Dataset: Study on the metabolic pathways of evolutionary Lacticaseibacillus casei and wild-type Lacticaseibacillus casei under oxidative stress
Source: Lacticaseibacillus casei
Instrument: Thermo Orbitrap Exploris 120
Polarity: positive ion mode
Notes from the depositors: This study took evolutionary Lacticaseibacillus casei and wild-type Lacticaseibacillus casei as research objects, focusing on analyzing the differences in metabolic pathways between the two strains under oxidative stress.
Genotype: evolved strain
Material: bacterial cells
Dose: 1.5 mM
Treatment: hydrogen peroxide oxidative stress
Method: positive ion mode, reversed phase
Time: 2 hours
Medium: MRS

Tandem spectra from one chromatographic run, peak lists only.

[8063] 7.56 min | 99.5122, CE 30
picco 43.9629 int. 41, picco 58.0289 int. 62, picco 69.0334 int. 100, picco 71.0491 int. 50, picco 71.0611 int. 40, picco 72.0446 int. 68, picco 82.0651 int. 80, picco 83.0130 int. 58

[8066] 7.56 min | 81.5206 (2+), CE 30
picco 50.1707 int. 33, picco 51.5426 int. 40, picco 54.0339 int. 67, picco 56.9648 int. 46, picco 61.0073 int. 64, picco 70.0127 int. 100, picco 79.0180 int. 64, picco 81.5205 int. 77, picco 121.0767 int. 36, picco 122.0953 int. 33

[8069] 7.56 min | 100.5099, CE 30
picco 59.0604 int. 100, picco 60.0444 int. 15

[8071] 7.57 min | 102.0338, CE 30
picco 42.0338 int. 4, picco 56.9648 int. 9, picco 61.0073 int. 62, picco 70.0126 int. 100, picco 79.0179 int. 41, picco 82.0225 int. 3, picco 102.0338 int. 13

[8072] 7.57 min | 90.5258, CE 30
picco 43.9297 int. 4, picco 44.0495 int. 100, picco 57.0736 int. 4, picco 60.8860 int. 4, picco 78.9985 int. 7

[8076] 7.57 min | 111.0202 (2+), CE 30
picco 69.9936 int. 6, picco 77.9988 int. 4, picco 78.9989 int. 55, picco 79.9966 int. 5, picco 83.9967 int. 14, picco 88.0042 int. 41, picco 90.0083 int. 4, picco 90.5069 int. 100, picco 91.0084 int. 5, picco 91.5046 int. 9, picco 99.5122 int. 74, picco 100.0131 int. 5, picco 100.5098 int. 6, picco 111.0201 int. 43, picco 115.9640 int. 15, picco 133.9747 int. 9, picco 138.9800 int. 10

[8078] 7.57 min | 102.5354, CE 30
picco 42.0338 int. 4, picco 56.9648 int. 11, picco 61.0073 int. 58, picco 70.0126 int. 100, picco 79.0179 int. 44, picco 82.0226 int. 3

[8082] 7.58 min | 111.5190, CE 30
picco 42.0338 int. 27, picco 69.9936 int. 8, picco 70.9912 int. 4, picco 78.9989 int. 100, picco 79.9966 int. 36, picco 83.9967 int. 27, picco 84.9945 int. 10, picco 88.0042 int. 72, picco 89.0019 int. 29, picco 91.0084 int. 10, picco 93.0018 int. 5, picco 97.0095 int. 4, picco 97.9999 int. 7, picco 100.0135 int. 8

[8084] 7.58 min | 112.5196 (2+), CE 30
picco 70.9913 int. 7, picco 79.9967 int. 52, picco 80.4976 int. 4, picco 80.9955 int. 6, picco 84.9944 int. 10, picco 89.0019 int. 55, picco 89.5029 int. 6, picco 90.0006 int. 7, picco 91.5046 int. 100, picco 92.0057 int. 11, picco 92.5033 int. 14, picco 98.0072 int. 3, picco 100.5099 int. 86, picco 101.0109 int. 10, picco 101.5086 int. 11, picco 112.5192 int. 7, picco 117.9596 int. 15, picco 132.5311 int. 4, picco 135.9699 int. 14, picco 140.9754 int. 10

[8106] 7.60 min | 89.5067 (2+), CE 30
picco 42.0338 int. 9, picco 44.0495 int. 100, picco 72.0444 int. 8, picco 72.0807 int. 9, picco 77.1306 int. 6, picco 77.5003 int. 15, picco 77.9987 int. 44, picco 80.1238 int. 5, picco 87.0041 int. 20, picco 89.5070 int. 28, picco 98.5116 int. 13, picco 110.0197 int. 8, picco 113.9637 int. 21

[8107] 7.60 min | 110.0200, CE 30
picco 42.0338 int. 21, picco 68.9934 int. 12, picco 77.9987 int. 100, picco 78.9989 int. 16, picco 82.9966 int. 8, picco 87.0040 int. 60, picco 88.0043 int. 16, picco 89.0083 int. 13, picco 90.0083 int. 7, picco 98.0136 int. 6, picco 99.0136 int. 4, picco 110.0200 int. 37

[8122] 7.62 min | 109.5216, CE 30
picco 42.0338 int. 17, picco 68.9934 int. 13, picco 77.0010 int. 6, picco 77.9987 int. 100, picco 82.9965 int. 8, picco 86.0063 int. 5, picco 87.0040 int. 64, picco 89.0082 int. 14, picco 98.0136 int. 7

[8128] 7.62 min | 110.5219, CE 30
picco 42.0338 int. 37, picco 68.9934 int. 18, picco 69.9936 int. 8, picco 77.9987 int. 100, picco 78.9989 int. 90, picco 82.9965 int. 17, picco 83.9967 int. 21, picco 87.0040 int. 50, picco 88.0042 int. 75, picco 90.0085 int. 6, picco 93.0021 int. 4, picco 97.0097 int. 5, picco 97.9998 int. 6, picco 100.0140 int. 4

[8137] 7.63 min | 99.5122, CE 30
picco 58.0289 int. 84, picco 69.0335 int. 90, picco 72.0440 int. 51, picco 82.0649 int. 100, picco 92.0646 int. 44

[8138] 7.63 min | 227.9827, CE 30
picco 83.0851 int. 4, picco 86.0968 int. 4, picco 100.1120 int. 100, picco 101.1153 int. 14, picco 114.9716 int. 7, picco 145.9299 int. 6, picco 147.9728 int. 3, picco 163.9401 int. 15, picco 186.9564 int. 11, picco 209.1648 int. 26, picco 210.1685 int. 4

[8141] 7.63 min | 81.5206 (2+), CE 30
picco 40.0182 int. 33, picco 54.0339 int. 98, picco 58.1031 int. 30, picco 58.5049 int. 50, picco 61.0071 int. 35, picco 61.3162 int. 26, picco 70.0126 int. 100, picco 79.0178 int. 63, picco 81.5206 int. 50, picco 85.3466 int. 23, picco 90.5259 int. 42, picco 106.5369 int. 26

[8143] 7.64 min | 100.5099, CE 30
picco 59.0603 int. 100

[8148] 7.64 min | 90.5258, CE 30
picco 44.0495 int. 100, picco 72.0809 int. 6

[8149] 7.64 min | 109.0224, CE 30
picco 42.0338 int. 19, picco 68.9934 int. 10, picco 77.0011 int. 21, picco 77.9987 int. 100, picco 82.9966 int. 4, picco 86.0064 int. 14, picco 87.0040 int. 74, picco 89.0082 int. 46, picco 98.0136 int. 23, picco 109.0222 int. 8

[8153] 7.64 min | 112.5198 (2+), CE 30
picco 70.9914 int. 5, picco 79.9966 int. 57, picco 80.4976 int. 4, picco 80.9953 int. 7, picco 84.9943 int. 7, picco 89.0019 int. 71, picco 89.5024 int. 5, picco 90.0005 int. 8, picco 91.5046 int. 100, picco 92.0058 int. 10, picco 92.5034 int. 14, picco 98.0073 int. 6, picco 100.5098 int. 98, picco 101.0109 int. 12, picco 101.5085 int. 15, picco 112.5191 int. 7, picco 117.9594 int. 16, picco 132.5308 int. 3, picco 135.9700 int. 15, picco 140.9753 int. 11

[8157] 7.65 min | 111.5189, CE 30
picco 42.0338 int. 27, picco 69.9936 int. 11, picco 70.9913 int. 5, picco 78.9989 int. 100, picco 79.9966 int. 43, picco 83.9968 int. 24, picco 84.9944 int. 11, picco 88.0042 int. 77, picco 89.0019 int. 32, picco 91.0078 int. 9, picco 93.0021 int. 6, picco 97.0093 int. 6, picco 97.9997 int. 8, picco 98.9974 int. 4, picco 100.0127 int. 7

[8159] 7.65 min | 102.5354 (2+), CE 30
picco 49.4993 int. 7, picco 56.9647 int. 9, picco 58.5045 int. 10, picco 60.0444 int. 3, picco 61.0073 int. 35, picco 67.5098 int. 6, picco 70.0126 int. 100, picco 70.5144 int. 4, picco 79.0178 int. 66, picco 79.5198 int. 4, picco 81.5205 int. 50, picco 85.0283 int. 3, picco 88.0232 int. 5, picco 90.5258 int. 36

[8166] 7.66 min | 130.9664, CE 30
picco 42.0338 int. 5, picco 78.9989 int. 10, picco 84.0443 int. 4, picco 86.0964 int. 8, picco 88.0042 int. 26, picco 89.9398 int. 3, picco 97.0091 int. 3, picco 108.0227 int. 6, picco 111.0201 int. 100, picco 130.9663 int. 5

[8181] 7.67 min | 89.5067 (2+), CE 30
picco 42.0338 int. 11, picco 43.1698 int. 5, picco 44.0495 int. 100, picco 49.0732 int. 5, picco 72.0443 int. 6, picco 72.0807 int. 13, picco 74.2824 int. 5, picco 77.5001 int. 9, picco 77.9986 int. 46, picco 86.5056 int. 6, picco 87.0039 int. 47, picco 89.5066 int. 36, picco 98.5120 int. 19, picco 106.6053 int. 5, picco 110.0200 int. 9, picco 112.9663 int. 7, picco 113.9631 int. 26, picco 171.7168 int. 5, picco 178.7913 int. 5

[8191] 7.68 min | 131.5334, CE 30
picco 42.0338 int. 4, picco 78.9989 int. 12, picco 86.0964 int. 100, picco 88.0042 int. 30, picco 89.0019 int. 4, picco 89.9398 int. 3, picco 100.0140 int. 5, picco 111.0201 int. 65, picco 112.0179 int. 7, picco 115.9639 int. 3

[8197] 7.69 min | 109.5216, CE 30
picco 42.0338 int. 17, picco 68.9934 int. 11, picco 77.0011 int. 6, picco 77.9987 int. 100, picco 82.9965 int. 7, picco 86.0063 int. 4, picco 87.0040 int. 63, picco 89.0082 int. 10, picco 90.0083 int. 3, picco 98.0136 int. 6

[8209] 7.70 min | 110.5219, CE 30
picco 42.0338 int. 29, picco 68.9934 int. 17, picco 69.9935 int. 6, picco 77.9987 int. 100, picco 78.9989 int. 67, picco 82.9966 int. 16, picco 83.9967 int. 14, picco 87.0040 int. 53, picco 88.0042 int. 60, picco 90.0080 int. 6, picco 97.0097 int. 4, picco 97.9997 int. 3, picco 99.0131 int. 3

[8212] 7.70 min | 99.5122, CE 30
picco 58.0289 int. 82, picco 62.9146 int. 45, picco 69.0335 int. 100, picco 69.9706 int. 39, picco 72.0445 int. 63, picco 82.0645 int. 46, picco 83.0128 int. 38

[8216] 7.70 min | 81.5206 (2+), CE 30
picco 40.0182 int. 17, picco 42.0338 int. 36, picco 54.0338 int. 100, picco 56.9648 int. 35, picco 58.5046 int. 32, picco 61.0074 int. 37, picco 67.5101 int. 30, picco 70.0125 int. 95, picco 79.0178 int. 67, picco 81.5208 int. 44, picco 90.5255 int. 22, picco 116.2675 int. 16

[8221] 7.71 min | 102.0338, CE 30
picco 42.0338 int. 4, picco 56.9648 int. 9, picco 60.0443 int. 3, picco 61.0073 int. 34, picco 70.0126 int. 100, picco 79.0178 int. 77, picco 85.0284 int. 5, picco 88.0230 int. 7, picco 102.0338 int. 19
